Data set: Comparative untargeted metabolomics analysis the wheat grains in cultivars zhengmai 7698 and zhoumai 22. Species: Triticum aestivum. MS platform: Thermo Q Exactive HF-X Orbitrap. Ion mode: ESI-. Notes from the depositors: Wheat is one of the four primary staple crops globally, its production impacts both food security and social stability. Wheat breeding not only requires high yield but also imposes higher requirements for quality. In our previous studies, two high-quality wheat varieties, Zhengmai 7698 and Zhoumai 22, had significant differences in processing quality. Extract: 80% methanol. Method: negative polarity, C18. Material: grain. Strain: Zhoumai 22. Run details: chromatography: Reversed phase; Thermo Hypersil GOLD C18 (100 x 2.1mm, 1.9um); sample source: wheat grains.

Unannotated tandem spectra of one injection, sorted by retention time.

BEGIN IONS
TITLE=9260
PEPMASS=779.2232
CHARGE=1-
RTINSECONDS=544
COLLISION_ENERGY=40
60.095 183
62.596 589
62.599 212
152.662 223
300.969 999
301.013 995
711.322 610
END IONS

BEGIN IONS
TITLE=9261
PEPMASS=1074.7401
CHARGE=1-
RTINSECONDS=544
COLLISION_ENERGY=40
96.959 534
162.015 90
176.852 85
293.180 999
300.984 438
711.200 144
END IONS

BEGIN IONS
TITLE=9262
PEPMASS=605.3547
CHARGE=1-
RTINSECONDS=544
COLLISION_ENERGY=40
50.444 287
76.721 293
89.024 999
183.382 327
221.691 790
221.712 519
300.999 971
END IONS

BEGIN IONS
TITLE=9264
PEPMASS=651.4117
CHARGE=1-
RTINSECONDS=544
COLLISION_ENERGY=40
57.104 145
62.566 291
62.569 173
67.322 137
72.507 134
92.201 119
98.237 140
159.257 123
174.957 286
301.002 999
377.243 129
END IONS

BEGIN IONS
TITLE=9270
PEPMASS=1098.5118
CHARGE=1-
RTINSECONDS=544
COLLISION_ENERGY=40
112.985 214
201.101 134
300.980 999
301.022 318
311.144 131
342.893 170
446.177 172
710.574 326
END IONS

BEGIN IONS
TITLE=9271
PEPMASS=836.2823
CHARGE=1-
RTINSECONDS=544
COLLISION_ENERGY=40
125.839 202
153.928 185
159.069 199
235.116 196
301.002 999
711.417 418
END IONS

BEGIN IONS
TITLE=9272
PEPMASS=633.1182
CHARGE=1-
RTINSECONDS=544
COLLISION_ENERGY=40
54.908 134
112.986 183
261.058 156
293.181 222
300.987 999
361.171 296
END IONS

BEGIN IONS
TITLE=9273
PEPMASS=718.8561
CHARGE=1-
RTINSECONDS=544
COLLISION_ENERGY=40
229.770 376
281.250 339
300.973 999
301.033 459
367.346 350
373.035 344
683.143 398
END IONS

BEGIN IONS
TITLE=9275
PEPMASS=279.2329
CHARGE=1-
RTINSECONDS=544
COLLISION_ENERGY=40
279.163 13
279.185 25
279.201 30
279.233 999
END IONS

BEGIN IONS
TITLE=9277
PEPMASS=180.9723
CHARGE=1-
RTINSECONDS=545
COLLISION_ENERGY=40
59.013 28
89.023 23
101.023 30
112.985 999
END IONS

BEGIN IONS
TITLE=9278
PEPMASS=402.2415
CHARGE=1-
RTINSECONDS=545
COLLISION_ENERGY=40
78.958 999
96.968 147
214.917 96
300.983 27
402.242 593
END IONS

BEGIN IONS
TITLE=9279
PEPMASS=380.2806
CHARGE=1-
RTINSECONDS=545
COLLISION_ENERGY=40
74.024 999
118.051 64
146.962 177
147.965 86
174.955 294
175.959 333
242.946 44
243.950 92
290.253 60
292.266 96
300.987 298
318.243 260
336.255 839
380.282 947
END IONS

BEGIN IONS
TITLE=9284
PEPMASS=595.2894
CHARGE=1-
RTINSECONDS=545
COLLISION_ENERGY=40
55.083 58
60.904 57
78.958 391
152.995 498
213.188 61
234.063 56
241.015 145
260.114 79
279.233 354
300.976 132
301.017 55
301.037 65
551.411 73
595.291 999
END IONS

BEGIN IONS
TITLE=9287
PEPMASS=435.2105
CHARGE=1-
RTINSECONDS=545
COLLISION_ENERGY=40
61.928 10
78.958 31
112.985 10
152.997 27
155.000 12
167.087 113
193.013 11
205.159 58
299.206 36
300.985 93
354.995 11
367.194 40
419.179 63
435.211 999
END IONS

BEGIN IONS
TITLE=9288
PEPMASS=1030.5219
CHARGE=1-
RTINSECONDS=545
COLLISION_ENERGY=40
112.985 460
216.190 141
243.040 120
300.987 999
454.840 150
643.279 170
689.663 147
710.426 292
723.567 165
END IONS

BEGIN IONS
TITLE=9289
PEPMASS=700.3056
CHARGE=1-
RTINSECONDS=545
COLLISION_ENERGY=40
66.019 180
112.985 353
245.809 195
300.991 999
309.312 175
345.323 214
376.889 209
398.143 268
654.392 195
END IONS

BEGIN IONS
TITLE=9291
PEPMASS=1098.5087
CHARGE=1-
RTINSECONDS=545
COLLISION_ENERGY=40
112.986 939
127.897 411
300.971 962
301.007 999
633.756 487
END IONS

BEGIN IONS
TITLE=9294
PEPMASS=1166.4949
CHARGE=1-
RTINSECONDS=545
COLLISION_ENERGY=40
112.985 401
217.138 999
217.163 327
248.963 262
288.884 191
301.001 332
377.861 212
768.436 179
768.784 194
END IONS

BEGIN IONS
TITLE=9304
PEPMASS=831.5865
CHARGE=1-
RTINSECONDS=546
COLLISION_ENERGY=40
109.910 223
300.971 999
301.015 631
361.290 234
364.760 209
430.367 277
709.492 313
709.608 390
END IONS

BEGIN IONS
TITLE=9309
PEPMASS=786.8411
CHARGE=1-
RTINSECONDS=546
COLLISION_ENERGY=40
123.045 62
182.872 85
214.189 999
214.213 100
214.226 81
301.000 297
333.956 65
END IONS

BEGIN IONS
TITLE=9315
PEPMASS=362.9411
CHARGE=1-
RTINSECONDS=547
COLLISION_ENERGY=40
96.959 356
98.956 165
114.988 200
130.983 507
158.978 999
216.760 350
226.966 526
293.184 74
294.183 589
295.183 488
295.233 872
301.002 78
302.989 86
345.243 211
END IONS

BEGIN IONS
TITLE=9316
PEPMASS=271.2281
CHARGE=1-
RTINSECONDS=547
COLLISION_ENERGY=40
59.013 550
126.070 26
187.001 34
202.974 33
202.995 79
204.992 77
211.003 44
223.002 38
225.224 61
230.989 47
238.025 31
250.995 58
271.228 999
END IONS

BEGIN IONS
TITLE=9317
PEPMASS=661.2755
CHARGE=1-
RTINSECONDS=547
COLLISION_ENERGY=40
78.959 999
152.997 676
171.007 667
236.107 226
300.972 500
301.014 398
568.429 279
661.284 481
END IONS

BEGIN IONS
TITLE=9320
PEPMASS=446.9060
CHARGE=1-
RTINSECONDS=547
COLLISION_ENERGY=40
118.967 32
146.960 456
174.931 21
174.955 999
242.943 424
300.978 52
310.937 57
END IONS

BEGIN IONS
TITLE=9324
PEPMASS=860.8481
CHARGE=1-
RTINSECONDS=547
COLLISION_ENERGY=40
61.906 55
108.007 56
213.761 198
213.787 999
300.967 135
301.008 179
470.909 64
END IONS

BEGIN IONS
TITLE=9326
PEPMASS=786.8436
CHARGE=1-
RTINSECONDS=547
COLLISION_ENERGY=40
73.029 104
114.929 123
159.058 120
159.892 102
300.963 374
301.007 999
635.133 133
713.879 222
714.012 227
END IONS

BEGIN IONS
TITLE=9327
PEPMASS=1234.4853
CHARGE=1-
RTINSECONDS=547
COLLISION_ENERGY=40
112.984 280
255.233 369
300.974 999
301.016 573
464.062 235
608.702 208
710.647 523
792.774 240
1023.084 223
END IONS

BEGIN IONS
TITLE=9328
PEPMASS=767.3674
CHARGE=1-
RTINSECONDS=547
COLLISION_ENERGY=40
78.958 127
168.043 33
279.202 32
279.233 999
280.237 632
300.987 65
END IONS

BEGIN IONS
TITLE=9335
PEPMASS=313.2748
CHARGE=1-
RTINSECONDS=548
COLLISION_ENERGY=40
74.990 11
91.021 59
176.962 30
176.998 10
252.992 19
262.971 11
265.963 10
267.274 29
273.001 31
292.988 14
295.268 15
300.976 48
301.018 22
313.275 999
END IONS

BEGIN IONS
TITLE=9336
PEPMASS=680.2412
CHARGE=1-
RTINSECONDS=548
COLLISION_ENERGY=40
78.958 166
215.128 642
215.154 999
301.003 467
476.286 425
END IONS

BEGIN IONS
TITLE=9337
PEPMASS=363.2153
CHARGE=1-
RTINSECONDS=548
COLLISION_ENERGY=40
98.955 50
114.988 130
130.983 276
141.129 83
158.978 705
226.966 327
249.226 66
295.182 174
295.232 999
301.001 134
302.992 61
342.993 30
345.244 208
363.217 129
END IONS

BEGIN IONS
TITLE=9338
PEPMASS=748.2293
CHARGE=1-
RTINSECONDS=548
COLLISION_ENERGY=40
159.875 204
200.196 208
255.234 234
300.979 999
447.328 234
651.338 232
END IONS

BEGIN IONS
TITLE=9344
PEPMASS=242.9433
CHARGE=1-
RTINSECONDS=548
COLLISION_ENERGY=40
118.965 148
146.960 733
160.976 27
174.955 999
END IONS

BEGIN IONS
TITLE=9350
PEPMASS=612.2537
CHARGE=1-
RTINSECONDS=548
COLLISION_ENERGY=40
77.880 302
78.958 320
104.938 293
112.142 250
152.996 347
300.979 814
301.036 300
430.878 253
451.958 282
476.287 999
END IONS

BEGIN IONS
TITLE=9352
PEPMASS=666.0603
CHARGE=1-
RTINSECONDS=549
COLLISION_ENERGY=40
101.135 63
184.040 287
186.936 72
205.191 80
221.065 99
301.004 331
338.795 75
397.025 68
567.298 69
666.059 999
END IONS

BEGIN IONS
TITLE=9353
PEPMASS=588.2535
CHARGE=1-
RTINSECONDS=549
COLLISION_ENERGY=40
78.958 160
112.985 765
152.996 117
214.973 132
214.994 840
248.964 293
255.233 999
300.969 97
301.005 163
303.238 228
316.952 200
452.278 610
520.272 206
528.309 528
END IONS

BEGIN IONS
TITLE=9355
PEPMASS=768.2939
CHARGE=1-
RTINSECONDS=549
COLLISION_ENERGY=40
78.958 183
112.985 34
152.997 21
168.044 43
279.201 40
279.233 999
280.237 391
281.248 614
300.996 129
504.317 24
670.599 21
END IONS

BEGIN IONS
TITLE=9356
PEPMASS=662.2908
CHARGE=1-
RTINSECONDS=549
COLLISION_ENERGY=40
63.003 154
78.958 310
233.208 169
296.279 177
298.829 176
300.984 999
327.783 183
427.203 175
441.489 150
649.810 206
END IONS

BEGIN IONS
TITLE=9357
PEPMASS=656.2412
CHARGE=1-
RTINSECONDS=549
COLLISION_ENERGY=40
112.986 100
114.840 137
255.236 202
300.961 186
301.003 999
456.753 114
633.688 98
END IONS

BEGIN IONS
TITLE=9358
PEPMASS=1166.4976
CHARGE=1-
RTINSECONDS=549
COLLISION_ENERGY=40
112.986 287
286.887 155
300.982 999
301.023 263
432.359 145
710.427 358
END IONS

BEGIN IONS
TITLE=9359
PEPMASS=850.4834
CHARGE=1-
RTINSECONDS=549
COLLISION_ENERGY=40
106.901 220
214.011 194
272.303 217
301.002 999
427.406 223
683.750 238
810.437 235
END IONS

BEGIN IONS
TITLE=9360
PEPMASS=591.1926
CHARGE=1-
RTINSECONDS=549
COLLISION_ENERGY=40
78.958 361
112.985 571
114.989 99
152.995 950
213.855 269
213.880 999
220.985 190
248.963 167
279.236 104
300.964 131
301.001 314
310.958 160
318.954 140
455.227 154
END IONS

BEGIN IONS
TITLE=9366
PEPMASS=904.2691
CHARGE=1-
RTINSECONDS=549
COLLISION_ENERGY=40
244.955 99
276.017 109
300.996 999
529.119 103
667.854 133
710.739 234
710.862 127
757.030 112
END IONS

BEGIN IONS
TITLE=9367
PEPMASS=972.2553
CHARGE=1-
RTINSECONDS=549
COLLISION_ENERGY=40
69.998 259
134.109 234
148.863 274
202.151 277
255.236 310
300.969 655
301.011 999
711.327 493
866.202 309
END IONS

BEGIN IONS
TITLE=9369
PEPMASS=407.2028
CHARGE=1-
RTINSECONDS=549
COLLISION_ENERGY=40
59.013 593
78.958 232
93.078 99
112.986 203
144.863 96
152.996 324
217.964 728
271.228 503
300.990 261
321.001 104
339.215 999
362.699 109
386.998 133
END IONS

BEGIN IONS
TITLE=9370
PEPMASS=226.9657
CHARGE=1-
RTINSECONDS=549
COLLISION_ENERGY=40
70.998 55
86.993 65
102.988 140
114.988 172
130.983 827
140.996 62
142.992 123
158.978 999
163.000 102
178.995 86
181.072 38
187.001 63
206.989 96
207.009 42
END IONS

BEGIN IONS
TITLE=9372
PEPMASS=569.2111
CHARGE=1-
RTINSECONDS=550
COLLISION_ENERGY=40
78.959 421
102.957 154
152.996 999
159.048 167
300.996 434
325.923 166
433.240 408
END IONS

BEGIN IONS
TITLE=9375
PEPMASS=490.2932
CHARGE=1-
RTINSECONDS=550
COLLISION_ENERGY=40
71.018 77
78.958 391
268.904 72
279.233 902
280.242 103
281.320 67
300.971 242
301.013 162
490.295 999
END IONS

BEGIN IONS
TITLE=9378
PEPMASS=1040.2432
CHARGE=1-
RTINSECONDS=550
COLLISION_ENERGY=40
84.082 301
112.986 482
199.019 346
297.865 327
300.967 668
301.009 999
893.891 408
END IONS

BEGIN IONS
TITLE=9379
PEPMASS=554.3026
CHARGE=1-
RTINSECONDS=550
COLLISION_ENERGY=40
78.958 109
217.273 121
224.073 105
279.233 856
300.976 106
301.010 86
504.311 999
END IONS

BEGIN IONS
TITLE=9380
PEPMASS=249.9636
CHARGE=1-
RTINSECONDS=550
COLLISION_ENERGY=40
72.988 47
109.004 60
112.985 999
113.988 930
181.977 81
237.172 48
END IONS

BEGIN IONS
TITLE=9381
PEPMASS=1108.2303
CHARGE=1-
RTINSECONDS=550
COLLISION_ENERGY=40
77.069 253
112.986 387
300.971 999
301.015 711
709.994 513
1016.481 240
1071.450 264
END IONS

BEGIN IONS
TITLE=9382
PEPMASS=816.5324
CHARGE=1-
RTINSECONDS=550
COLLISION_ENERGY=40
100.038 122
166.924 108
279.236 175
300.979 999
301.022 175
401.453 106
712.592 377
712.716 116
773.320 108
END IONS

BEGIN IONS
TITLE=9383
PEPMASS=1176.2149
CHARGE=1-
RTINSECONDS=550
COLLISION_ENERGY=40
240.127 283
300.970 999
301.026 597
374.372 277
712.763 328
868.357 265
END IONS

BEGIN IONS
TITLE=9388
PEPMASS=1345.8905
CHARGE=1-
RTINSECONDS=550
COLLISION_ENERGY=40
213.802 999
213.827 832
279.233 765
300.980 440
504.314 470
766.542 475
1083.028 94
END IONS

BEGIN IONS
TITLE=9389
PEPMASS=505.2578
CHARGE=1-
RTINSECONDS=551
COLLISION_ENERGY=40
78.958 195
152.995 34
168.043 38
224.069 83
225.072 38
242.080 21
279.233 419
280.236 999
END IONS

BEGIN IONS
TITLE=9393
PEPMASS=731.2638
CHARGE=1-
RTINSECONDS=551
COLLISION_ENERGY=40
221.131 256
279.236 240
300.974 999
301.016 491
650.239 267
709.987 393
710.123 261
END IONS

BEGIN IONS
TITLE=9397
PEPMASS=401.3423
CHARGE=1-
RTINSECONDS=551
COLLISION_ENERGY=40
81.034 15
112.985 22
146.962 28
265.221 31
285.002 11
300.985 84
311.940 11
340.989 21
359.338 37
397.100 10
401.342 999
END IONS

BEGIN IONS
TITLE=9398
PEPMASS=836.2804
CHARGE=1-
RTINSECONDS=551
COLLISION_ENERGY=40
112.985 342
248.963 174
300.980 999
352.028 158
401.766 165
592.322 202
710.280 437
END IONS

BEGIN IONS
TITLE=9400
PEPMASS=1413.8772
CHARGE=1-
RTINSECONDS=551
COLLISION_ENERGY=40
112.984 208
300.995 999
450.178 92
713.765 191
END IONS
